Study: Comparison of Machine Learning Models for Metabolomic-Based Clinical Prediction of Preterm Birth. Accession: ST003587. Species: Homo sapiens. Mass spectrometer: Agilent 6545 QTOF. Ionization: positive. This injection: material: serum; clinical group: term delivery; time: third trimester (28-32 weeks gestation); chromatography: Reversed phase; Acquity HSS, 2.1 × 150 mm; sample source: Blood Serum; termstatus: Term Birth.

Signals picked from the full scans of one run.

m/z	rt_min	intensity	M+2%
637.394	9.16	5.3e2	-
518.323	9.16	3.3e3	-
540.305	9.16	9.1e2	-
278.638	9.16	9.0e2	-
255.156	9.16	6.0e2	-
335.160	9.17	3.5e3	-
425.213	9.17	2.0e3	-
615.380	9.18	8.3e2	-
157.083	9.18	9.1e2	-
534.336	9.18	8.9e2	-
841.547	9.18	6.6e2	-
329.207	9.19	9.3e2	-
495.188	9.20	6.4e2	-
470.367	9.20	6.0e2	-
290.638	9.20	1.5e3	-
235.166	9.20	8.5e2	-
433.271	9.20	5.7e2	-
324.141	9.21	1.2e3	-
411.258	9.21	5.8e2	-
343.187	9.21	5.2e2	-
242.117	9.21	2.1e3	-
564.305	9.21	1.5e3	-
365.171	9.21	1.5e3	-
534.838	9.21	5.0e2	-
337.233	9.22	2.5e3	-
445.278	9.22	2.0e3	-
797.521	9.22	1.5e3	-
427.268	9.22	7.8e2	-
722.464	9.22	7.1e2	-
489.242	9.22	5.2e2	-
483.225	9.23	6.2e2	-
615.882	9.23	5.5e2	-
319.187	9.23	7.5e2	-
593.869	9.23	6.9e2	-
399.263	9.24	5.7e2	-
407.777	9.24	7.1e2	-
593.367	9.25	1.4e3	-
512.289	9.25	5.7e2	-
311.218	9.25	5.5e2	-
300.156	9.26	5.5e2	-
278.175	9.26	7.5e2	-
186.185	9.26	5.6e2	-
511.286	9.27	1.8e3	-
153.591	9.27	5.3e2	-
227.200	9.28	3.0e3	-
440.232	9.28	9.0e2	-
265.177	9.28	5.4e2	-
219.174	9.29	5.5e2	-
295.188	9.29	9.2e2	-
753.495	9.30	2.5e3	-
305.208	9.30	1.8e3	-
279.098	9.30	1.1e3	-
571.355	9.31	1.6e3	-
512.322	9.31	7.5e2	-
679.459	9.33	3.1e3	-
571.856	9.33	1.0e3	-
490.309	9.34	6.6e2	-
550.344	9.34	6.3e2	-
651.410	9.34	5.7e2	-
261.182	9.34	5.3e2	-
549.341	9.35	2.6e3	-
546.863	9.35	6.5e2	-
266.638	9.35	3.1e3	-
482.322	9.36	5.0e2	-
365.171	9.37	1.0e3	-
269.135	9.37	8.5e2	-
527.328	9.37	3.3e3	-
704.514	9.37	5.0e2	-
366.229	9.38	1.1e3	-
511.286	9.39	1.6e3	-
336.164	9.39	8.2e2	-
231.158	9.39	6.1e2	-
516.336	9.39	5.6e2	-
629.396	9.39	6.7e2	-
353.228	9.40	9.9e2	-
524.850	9.41	8.4e2	-
170.096	9.41	9.0e2	-
527.830	9.42	1.6e3	-
381.223	9.42	7.9e2	-
439.264	9.42	1.6e3	-
197.593	9.42	6.0e2	-
343.186	9.43	6.7e2	-
298.177	9.44	3.4e3	-
551.382	9.44	1.6e3	-
291.156	9.44	1.6e3	-
258.080	9.44	1.1e3	-
360.147	9.44	1.0e3	-
315.682	9.44	8.8e2	-
231.173	9.44	8.0e2	-
401.173	9.44	3.0e3	-
220.133	9.44	2.4e3	-
217.158	9.44	1.8e3	-
573.365	9.44	1.6e3	-
178.088	9.44	1.6e3	-
418.163	9.44	1.5e3	-
234.184	9.44	1.0e3	-
453.276	9.44	9.6e2	-
421.117	9.44	6.7e2	-
227.101	9.44	6.6e2	-
299.106	9.44	5.7e2	-
